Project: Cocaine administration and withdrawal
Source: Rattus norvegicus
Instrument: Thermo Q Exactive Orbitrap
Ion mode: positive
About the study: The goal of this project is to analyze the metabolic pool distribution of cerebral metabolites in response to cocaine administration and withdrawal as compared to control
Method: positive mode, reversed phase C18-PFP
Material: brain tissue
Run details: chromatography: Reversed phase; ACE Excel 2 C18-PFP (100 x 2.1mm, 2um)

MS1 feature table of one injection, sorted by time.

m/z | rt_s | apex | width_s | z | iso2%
641.0 | 184 | 5.2e4 | 2 | - | -
537.2 | 184 | 4.3e4 | 2 | - | -
781.0 | 184 | 4.1e4 | 3 | - | -
856.8 | 184 | 4.1e4 | 5 | - | -
613.9 | 184 | 3.9e4 | 6 | - | -
674.8 | 184 | 3.6e4 | 5 | - | -
766.3 | 184 | 3.2e4 | 2 | - | -
646.6 | 184 | 3.2e4 | 3 | - | -
818.4 | 184 | 2.9e4 | 6 | - | -
754.0 | 185 | 1.2e5 | 2 | - | -
853.8 | 185 | 8.3e4 | 2 | - | -
877.2 | 185 | 7.2e4 | 2 | - | -
174.1 | 185 | 5.5e4 | 3 | - | -
764.1 | 185 | 5.5e4 | 5 | - | -
790.7 | 185 | 5.3e4 | 3 | - | -
620.3 | 185 | 4.9e4 | 3 | - | -
756.0 | 185 | 4.3e4 | 2 | - | -
800.9 | 185 | 4.1e4 | 4 | - | -
750.3 | 185 | 4.1e4 | 3 | - | -
738.0 | 185 | 4.1e4 | 7 | - | -
789.6 | 185 | 3.9e4 | 13 | - | -
610.9 | 185 | 3.8e4 | 5 | - | -
664.8 | 185 | 3.6e4 | 5 | - | -
611.6 | 185 | 3.3e4 | 2 | 1 | -
646.0 | 185 | 3.3e4 | 5 | - | -
836.7 | 185 | 3.2e4 | 4 | - | -
619.3 | 185 | 3.2e4 | 4 | - | -
256.2 | 185 | 2.8e4 | 4 | - | -
812.9 | 185 | 8.7e4 | 3 | - | -
378.2 | 185 | 8.4e4 | 2 | 1 | -
620.0 | 185 | 6.6e4 | 5 | - | -
801.7 | 185 | 6.5e4 | 5 | 1 | -
826.3 | 185 | 5.4e4 | 4 | - | -
817.7 | 185 | 5.2e4 | 4 | - | -
745.8 | 185 | 4.8e4 | 3 | - | -
738.7 | 185 | 4.6e4 | 3 | - | -
622.7 | 185 | 3.6e4 | 7 | - | -
380.2 | 185 | 3.6e4 | 20 | - | -
875.6 | 185 | 3.2e4 | 5 | - | -
690.7 | 185 | 3.1e4 | 4 | - | -
711.9 | 185 | 3.1e4 | 4 | - | -
998.0 | 185 | 2.9e4 | 3 | - | -
996.4 | 185 | 2.9e4 | 7 | - | -
670.8 | 185 | 2.8e4 | 4 | - | -
629.0 | 186 | 5.9e4 | 2 | - | -
883.6 | 186 | 4.0e4 | 3 | - | -
816.4 | 186 | 3.9e4 | 3 | - | -
845.4 | 186 | 3.4e4 | 4 | - | -
653.4 | 186 | 3.4e4 | 6 | - | -
859.3 | 186 | 3.3e4 | 6 | - | -
672.4 | 186 | 3.2e4 | 3 | - | -
838.7 | 186 | 3.0e4 | 5 | - | -
645.7 | 186 | 3.0e4 | 7 | - | -
768.7 | 186 | 3.0e4 | 5 | - | -
852.8 | 186 | 2.8e4 | 5 | - | -
717.5 | 186 | 2.8e4 | 4 | - | -
793.3 | 186 | 2.7e4 | 4 | - | -
170.9 | 186 | 1.1e5 | 2 | - | -
785.6 | 186 | 1.1e5 | 2 | 1 | -
138.2 | 186 | 9.4e4 | 2 | - | -
855.1 | 186 | 9.2e4 | 4 | - | -
156.1 | 186 | 8.8e4 | 2 | - | -
798.9 | 186 | 8.3e4 | 2 | 1 | -
775.3 | 186 | 6.1e4 | 5 | - | -
897.0 | 186 | 5.3e4 | 5 | - | -
760.4 | 186 | 5.1e4 | 5 | - | -
827.6 | 186 | 5.0e4 | 3 | - | -
155.1 | 186 | 4.9e4 | 23 | - | -
975.5 | 186 | 3.7e4 | 2 | - | -
779.7 | 186 | 3.3e4 | 12 | - | -
740.4 | 186 | 3.2e4 | 5 | - | -
696.4 | 186 | 3.0e4 | 5 | - | -
564.9 | 186 | 2.9e4 | 6 | - | -
886.9 | 186 | 2.8e4 | 2 | - | -
834.6 | 186 | 2.7e4 | 4 | - | -
267.1 | 186 | 1.1e5 | 2 | 1 | -
455.0 | 186 | 8.4e4 | 3 | - | -
638.7 | 186 | 5.7e4 | 4 | - | -
684.9 | 186 | 5.7e4 | 4 | - | -
659.7 | 186 | 5.6e4 | 2 | - | -
992.8 | 186 | 4.8e4 | 4 | - | -
686.3 | 186 | 4.0e4 | 5 | - | -
805.1 | 186 | 3.5e4 | 2 | - | -
626.4 | 186 | 3.3e4 | 4 | - | -
968.6 | 186 | 3.2e4 | 5 | 1 | -
921.3 | 186 | 3.0e4 | 2 | - | -
677.9 | 186 | 2.8e4 | 5 | - | -
989.2 | 186 | 2.8e4 | 5 | - | -
810.2 | 187 | 1.2e5 | 3 | - | -
684.3 | 187 | 9.5e4 | 3 | - | -
773.3 | 187 | 8.6e4 | 1 | - | -
977.0 | 187 | 7.5e4 | 4 | - | -
993.2 | 187 | 7.2e4 | 2 | 1 | -
772.1 | 187 | 7.1e4 | 4 | - | -
734.0 | 187 | 6.2e4 | 4 | - | -
658.5 | 187 | 5.5e4 | 3 | - | -
639.4 | 187 | 5.3e4 | 2 | - | -
748.2 | 187 | 5.3e4 | 4 | - | -
968.9 | 187 | 5.2e4 | 3 | 1 | -
348.2 | 187 | 4.7e4 | 2 | - | -
692.6 | 187 | 4.5e4 | 5 | - | -
731.9 | 187 | 4.5e4 | 3 | - | -
661.2 | 187 | 4.5e4 | 3 | - | -
783.1 | 187 | 4.1e4 | 5 | - | -
640.3 | 187 | 3.9e4 | 3 | - | -
654.5 | 187 | 3.6e4 | 5 | - | -
825.1 | 187 | 3.4e4 | 4 | - | -
636.3 | 187 | 3.3e4 | 6 | - | -
850.3 | 187 | 3.3e4 | 5 | - | -
94.2 | 187 | 3.3e4 | 7 | - | -
891.6 | 187 | 3.1e4 | 3 | - | -
667.7 | 187 | 3.1e4 | 3 | - | -
655.1 | 187 | 3.0e4 | 5 | - | -
694.6 | 187 | 6.3e4 | 4 | - | -
908.6 | 187 | 6.0e4 | 5 | - | -
796.7 | 187 | 5.4e4 | 2 | - | -
661.7 | 187 | 5.4e4 | 5 | - | -
855.8 | 187 | 5.1e4 | 4 | - | -
618.3 | 187 | 5.0e4 | 2 | - | -
660.3 | 187 | 3.7e4 | 2 | - | -
809.1 | 187 | 3.6e4 | 9 | - | -
346.2 | 187 | 3.4e4 | 3 | - | -
304.1 | 187 | 2.9e4 | 4 | - | -
791.0 | 187 | 2.9e4 | 6 | - | -
648.3 | 187 | 2.8e4 | 3 | - | -
506.3 | 187 | 2.7e4 | 3 | - | -
605.9 | 188 | 6.8e4 | 2 | - | -
565.4 | 188 | 4.9e4 | 4 | - | -
695.6 | 188 | 4.8e4 | 3 | - | -
607.9 | 188 | 4.1e4 | 3 | - | -
836.0 | 188 | 4.1e4 | 6 | - | -
647.8 | 188 | 3.2e4 | 8 | - | -
596.2 | 188 | 3.2e4 | 4 | - | -
293.2 | 188 | 3.0e4 | 2 | - | -
715.9 | 188 | 5.4e4 | 3 | - | -
105.1 | 188 | 4.2e4 | 44 | - | -
751.4 | 188 | 3.9e4 | 7 | - | -
804.5 | 188 | 3.8e4 | 5 | - | -
926.2 | 188 | 3.7e4 | 5 | - | -
930.5 | 188 | 3.2e4 | 5 | - | -
849.2 | 188 | 3.0e4 | 2 | - | -
959.9 | 189 | 1.1e5 | 3 | 1 | -
720.7 | 189 | 6.1e4 | 4 | - | -
895.0 | 189 | 4.5e4 | 5 | 1 | -
561.5 | 189 | 4.0e4 | 2 | - | -
307.4 | 189 | 3.5e4 | 2 | - | -
728.2 | 189 | 3.4e4 | 5 | - | -
841.8 | 189 | 2.7e4 | 2 | - | -
594.3 | 189 | 5.4e4 | 2 | 1 | -
228.1 | 189 | 5.2e4 | 3 | - | -
216.2 | 189 | 4.4e4 | 5 | - | -
172.2 | 189 | 4.3e4 | 26 | - | -
162.1 | 189 | 4.0e4 | 36 | - | -
726.0 | 189 | 4.0e4 | 3 | - | -
728.6 | 189 | 3.4e4 | 8 | - | -
645.1 | 189 | 3.3e4 | 5 | - | -
767.7 | 189 | 3.2e4 | 3 | - | -
145.2 | 189 | 1.2e5 | 19 | - | -
959.4 | 189 | 1.1e5 | 3 | 1 | -
736.5 | 189 | 7.4e4 | 3 | - | -
722.7 | 189 | 4.8e4 | 2 | - | -
603.0 | 189 | 4.6e4 | 3 | - | -
602.1 | 189 | 3.7e4 | 3 | - | -
981.6 | 189 | 3.6e4 | 3 | 1 | -
733.4 | 189 | 3.5e4 | 3 | - | -
584.4 | 189 | 3.2e4 | 4 | - | -
839.3 | 190 | 5.7e4 | 4 | 1 | -
359.3 | 190 | 3.6e4 | 2 | - | -
753.5 | 190 | 7.4e4 | 4 | - | -
792.4 | 190 | 5.7e4 | 4 | 1 | -
525.4 | 190 | 3.4e4 | 2 | - | -
732.4 | 191 | 3.8e4 | 2 | - | -
792.7 | 191 | 3.6e4 | 4 | - | -
503.3 | 191 | 3.3e4 | 2 | - | -
592.5 | 191 | 2.9e4 | 3 | - | -
601.7 | 191 | 1.1e5 | 3 | - | -
785.4 | 191 | 1.1e5 | 2 | - | -
721.2 | 191 | 9.8e4 | 4 | - | -
698.2 | 191 | 4.2e4 | 4 | - | -
907.4 | 191 | 3.5e4 | 3 | - | -
747.6 | 191 | 3.0e4 | 6 | - | -
874.1 | 191 | 2.9e4 | 3 | - | -
361.2 | 191 | 2.8e4 | 3 | - | -
991.4 | 191 | 2.7e4 | 5 | - | -
174.2 | 191 | 1.2e5 | 3 | - | -
583.3 | 191 | 1.1e5 | 3 | - | -
588.0 | 191 | 7.3e4 | 2 | - | -
599.0 | 191 | 5.4e4 | 3 | - | -
191.1 | 191 | 5.2e4 | 4 | - | -
236.1 | 191 | 4.4e4 | 3 | - | -
232.1 | 191 | 4.1e4 | 5 | - | -
362.2 | 191 | 3.8e4 | 3 | 1 | -
730.4 | 191 | 3.2e4 | 3 | - | -
159.1 | 191 | 3.0e4 | 12 | - | -
947.2 | 191 | 2.8e4 | 3 | - | -
948.3 | 191 | 2.8e4 | 3 | - | -
697.7 | 191 | 2.7e4 | 5 | - | -
195.1 | 192 | 1.1e5 | 33 | - | -
723.3 | 192 | 5.0e4 | 6 | 1 | -
313.2 | 192 | 3.5e4 | 3 | - | -
705.1 | 192 | 3.5e4 | 3 | - | -
250.1 | 192 | 3.4e4 | 3 | - | -
370.3 | 192 | 3.2e4 | 3 | - | -
770.6 | 192 | 7.2e4 | 3 | - | -
897.8 | 192 | 6.9e4 | 3 | - | -
705.8 | 192 | 6.4e4 | 2 | 1 | -
911.8 | 192 | 3.8e4 | 4 | 1 | -
924.0 | 192 | 3.4e4 | 3 | - | -
602.6 | 192 | 3.4e4 | 3 | - | -
940.9 | 192 | 3.3e4 | 4 | - | -
715.6 | 192 | 3.2e4 | 3 | - | -
495.2 | 193 | 5.2e4 | 2 | - | -
706.6 | 193 | 4.4e4 | 3 | - | -
726.6 | 193 | 4.2e4 | 5 | 1 | -
604.3 | 193 | 3.9e4 | 2 | - | -
496.3 | 193 | 3.7e4 | 2 | - | -
808.7 | 193 | 3.3e4 | 4 | - | -
905.2 | 193 | 2.9e4 | 5 | - | -
891.8 | 193 | 2.8e4 | 3 | - | -
923.4 | 193 | 2.7e4 | 6 | - | -
892.7 | 193 | 9.8e4 | 3 | 1 | -
95.1 | 193 | 8.0e4 | 4 | - | -
718.4 | 193 | 4.2e4 | 5 | - | -
762.1 | 193 | 3.7e4 | 2 | - | -
727.4 | 193 | 3.5e4 | 3 | - | -
608.2 | 193 | 3.0e4 | 2 | - | -
315.2 | 194 | 7.3e4 | 2 | - | -
222.3 | 194 | 4.9e4 | 4 | - | -
316.2 | 194 | 3.7e4 | 3 | - | -
757.6 | 194 | 3.6e4 | 2 | - | -
743.4 | 194 | 3.5e4 | 3 | - | -
206.2 | 194 | 1.0e5 | 3 | - | -
664.5 | 194 | 3.4e4 | 5 | - | -
194.1 | 194 | 7.9e4 | 4 | - | -
995.1 | 194 | 6.4e4 | 4 | - | -
861.0 | 194 | 6.1e4 | 3 | 1 | -
638.4 | 194 | 4.4e4 | 5 | - | -
714.3 | 194 | 4.3e4 | 3 | - | -
759.1 | 194 | 3.5e4 | 7 | - | -
688.6 | 194 | 3.3e4 | 3 | 1 | -
550.4 | 194 | 2.8e4 | 4 | 1 | -
752.9 | 195 | 7.3e4 | 8 | - | -
741.6 | 195 | 6.3e4 | 4 | - | -
860.4 | 195 | 5.6e4 | 3 | - | -
177.1 | 195 | 5.4e4 | 4 | - | -
731.2 | 195 | 3.9e4 | 6 | - | -
207.0 | 195 | 3.6e4 | 16 | - | -
299.1 | 195 | 3.0e4 | 2 | - | -
901.1 | 195 | 4.8e4 | 3 | 1 | -
248.1 | 196 | 8.6e4 | 2 | - | -
730.8 | 196 | 4.5e4 | 3 | - | -
743.7 | 196 | 4.4e4 | 3 | - | -
731.6 | 196 | 3.5e4 | 4 | 1 | -
253.2 | 196 | 2.8e4 | 3 | - | -
328.1 | 196 | 2.7e4 | 3 | - | -
740.8 | 196 | 8.0e4 | 3 | 1 | -
213.0 | 196 | 5.9e4 | 12 | - | -
569.5 | 196 | 3.9e4 | 2 | 1 | -
547.2 | 196 | 3.8e4 | 2 | 1 | -
247.3 | 196 | 3.3e4 | 3 | - | -
798.0 | 197 | 6.1e4 | 2 | 1 | 27
462.4 | 197 | 5.3e4 | 2 | - | -
463.4 | 197 | 4.5e4 | 2 | - | -
92.5 | 197 | 3.3e4 | 7 | - | -
753.1 | 197 | 1.1e5 | 3 | - | -
918.6 | 197 | 6.4e4 | 2 | - | -
262.1 | 197 | 4.6e4 | 2 | - | -
141.2 | 197 | 3.1e4 | 9 | - | -
214.0 | 198 | 1.1e5 | 5 | - | -
753.6 | 198 | 9.8e4 | 5 | - | -
768.9 | 198 | 4.9e4 | 2 | 1 | -
917.9 | 198 | 4.8e4 | 3 | - | -
782.5 | 198 | 1.0e5 | 3 | 1 | -
795.0 | 198 | 6.6e4 | 5 | - | -
173.0 | 198 | 5.9e4 | 22 | - | -
301.0 | 198 | 3.8e4 | 4 | - | -
117.2 | 198 | 3.2e4 | 19 | - | -
635.9 | 199 | 7.8e4 | 3 | - | -
782.2 | 199 | 6.8e4 | 3 | - | -
782.9 | 199 | 6.5e4 | 3 | - | -
754.2 | 199 | 2.8e4 | 6 | - | -
333.2 | 199 | 2.8e4 | 3 | - | -
197.0 | 199 | 1.1e5 | 6 | - | -
794.5 | 199 | 9.4e4 | 3 | - | -
925.2 | 199 | 4.3e4 | 3 | - | -
814.0 | 199 | 4.2e4 | 4 | 1 | -
280.2 | 199 | 3.5e4 | 4 | - | -
876.0 | 199 | 3.0e4 | 5 | - | -
702.7 | 199 | 7.9e4 | 3 | 1 | -
350.2 | 199 | 5.1e4 | 2 | 1 | -
813.7 | 199 | 3.9e4 | 4 | 1 | -
707.3 | 199 | 3.7e4 | 3 | 1 | -
343.1 | 199 | 3.3e4 | 2 | - | -
682.3 | 199 | 3.2e4 | 3 | - | -
265.2 | 199 | 2.9e4 | 3 | - | -
788.7 | 199 | 2.8e4 | 6 | - | -
924.3 | 200 | 3.8e4 | 3 | - | -
124.2 | 200 | 2.9e4 | 19 | - | -
839.0 | 200 | 8.5e4 | 3 | 1 | 26
896.2 | 200 | 6.9e4 | 4 | 1 | -
645.2 | 200 | 6.0e4 | 3 | 1 | -
948.4 | 200 | 4.6e4 | 2 | 1 | -
859.7 | 200 | 4.4e4 | 3 | - | -
802.9 | 200 | 3.1e4 | 4 | 1 | -
802.3 | 201 | 3.1e4 | 3 | - | -
313.3 | 202 | 1.1e5 | 2 | - | -
613.5 | 202 | 3.8e4 | 2 | 1 | -
874.6 | 202 | 2.9e4 | 3 | - | -
184.2 | 202 | 1.2e5 | 2 | - | -
791.0 | 202 | 5.4e4 | 3 | 1 | -
104.3 | 202 | 4.1e4 | 98 | - | -
176.1 | 202 | 3.7e4 | 7 | - | -
828.2 | 202 | 3.5e4 | 4 | - | -
591.4 | 202 | 2.7e4 | 2 | 1 | -
292.2 | 203 | 4.3e4 | 2 | - | -
244.1 | 203 | 4.1e4 | 3 | - | -
175.0 | 203 | 3.8e4 | 19 | - | -
187.0 | 203 | 7.6e4 | 20 | - | -
983.2 | 203 | 3.0e4 | 3 | - | -
264.0 | 203 | 4.3e4 | 3 | - | -
881.8 | 203 | 4.1e4 | 5 | - | -
898.3 | 203 | 3.3e4 | 5 | 1 | -
372.3 | 204 | 4.7e4 | 3 | - | -
355.3 | 204 | 4.3e4 | 2 | - | -
923.4 | 204 | 4.0e4 | 2 | - | -
742.3 | 204 | 2.8e4 | 5 | - | -
960.1 | 204 | 2.8e4 | 2 | - | -
247.2 | 204 | 6.6e4 | 3 | - | -
221.0 | 204 | 6.4e4 | 3 | - | -
725.3 | 204 | 4.0e4 | 3 | - | -
128.2 | 204 | 3.2e4 | 41 | - | -
263.3 | 204 | 2.9e4 | 2 | - | -
468.8 | 205 | 4.7e4 | 3 | - | -
130.2 | 205 | 1.2e5 | 2 | - | -
870.2 | 205 | 6.2e4 | 3 | 1 | 13
208.1 | 205 | 5.7e4 | 3 | - | -
329.4 | 205 | 3.6e4 | 5 | - | -
131.2 | 205 | 3.4e4 | 7 | - | -
329.1 | 206 | 2.8e4 | 7 | - | -
166.2 | 206 | 9.3e4 | 3 | - | -
447.0 | 206 | 8.9e4 | 4 | - | -
919.2 | 206 | 3.2e4 | 5 | - | -
299.0 | 206 | 3.1e4 | 5 | - | -
903.9 | 206 | 2.8e4 | 3 | - | -
396.4 | 206 | 2.7e4 | 3 | - | -
652.4 | 207 | 1.2e5 | 2 | - | -
297.9 | 207 | 8.0e4 | 4 | - | -
335.2 | 207 | 7.7e4 | 2 | 1 | -
449.8 | 207 | 7.0e4 | 4 | 1 | -
657.4 | 207 | 5.9e4 | 3 | - | -
733.9 | 207 | 4.6e4 | 3 | - | -
580.0 | 207 | 4.2e4 | 3 | - | -
258.1 | 207 | 4.2e4 | 4 | - | -
352.1 | 207 | 4.2e4 | 2 | - | -
426.2 | 207 | 3.6e4 | 4 | - | -
271.1 | 207 | 3.6e4 | 3 | - | -
241.0 | 207 | 3.1e4 | 4 | - | -
427.2 | 207 | 3.1e4 | 4 | - | -
383.9 | 207 | 1.2e5 | 3 | 1 | -
270.0 | 207 | 9.7e4 | 3 | - | -
603.8 | 207 | 9.4e4 | 3 | - | -
202.1 | 207 | 8.3e4 | 7 | - | -
314.9 | 207 | 8.2e4 | 5 | - | -
136.2 | 207 | 8.1e4 | 4 | - | -
312.0 | 207 | 7.9e4 | 4 | - | -
602.8 | 207 | 7.8e4 | 3 | - | -
375.9 | 207 | 7.0e4 | 2 | - | -
784.9 | 207 | 6.3e4 | 3 | 1 | -
424.2 | 207 | 5.6e4 | 4 | - | -
882.6 | 207 | 5.5e4 | 4 | - | -
883.4 | 207 | 5.2e4 | 3 | - | -
313.1 | 207 | 5.2e4 | 3 | - | -
709.2 | 207 | 5.1e4 | 2 | - | -
821.3 | 207 | 5.0e4 | 2 | - | -
415.2 | 207 | 4.4e4 | 3 | - | -
240.1 | 207 | 4.0e4 | 3 | - | -
773.6 | 207 | 4.0e4 | 2 | - | -
332.0 | 207 | 3.8e4 | 3 | - | -
800.5 | 207 | 3.8e4 | 3 | 1 | -
607.9 | 207 | 3.5e4 | 3 | - | -
916.2 | 207 | 3.2e4 | 2 | - | -
759.2 | 207 | 3.2e4 | 4 | - | -
775.4 | 207 | 3.2e4 | 3 | - | -
727.0 | 207 | 2.9e4 | 3 | 1 | -
581.0 | 207 | 2.8e4 | 3 | - | -
764.1 | 207 | 2.7e4 | 3 | - | -
604.8 | 208 | 6.5e4 | 3 | - | -
730.5 | 208 | 5.4e4 | 2 | - | -
919.9 | 208 | 5.3e4 | 3 | - | -
606.9 | 208 | 5.2e4 | 3 | - | -
425.2 | 208 | 5.2e4 | 3 | - | -
445.1 | 208 | 5.1e4 | 5 | - | -
314.1 | 208 | 4.1e4 | 5 | - | -
777.5 | 208 | 3.9e4 | 2 | 1 | -
601.8 | 208 | 3.9e4 | 3 | - | -
918.6 | 208 | 3.8e4 | 2 | - | -
316.0 | 208 | 3.7e4 | 5 | - | -
796.8 | 208 | 3.7e4 | 2 | - | -
969.4 | 208 | 3.6e4 | 2 | - | -
865.5 | 208 | 3.2e4 | 3 | - | -
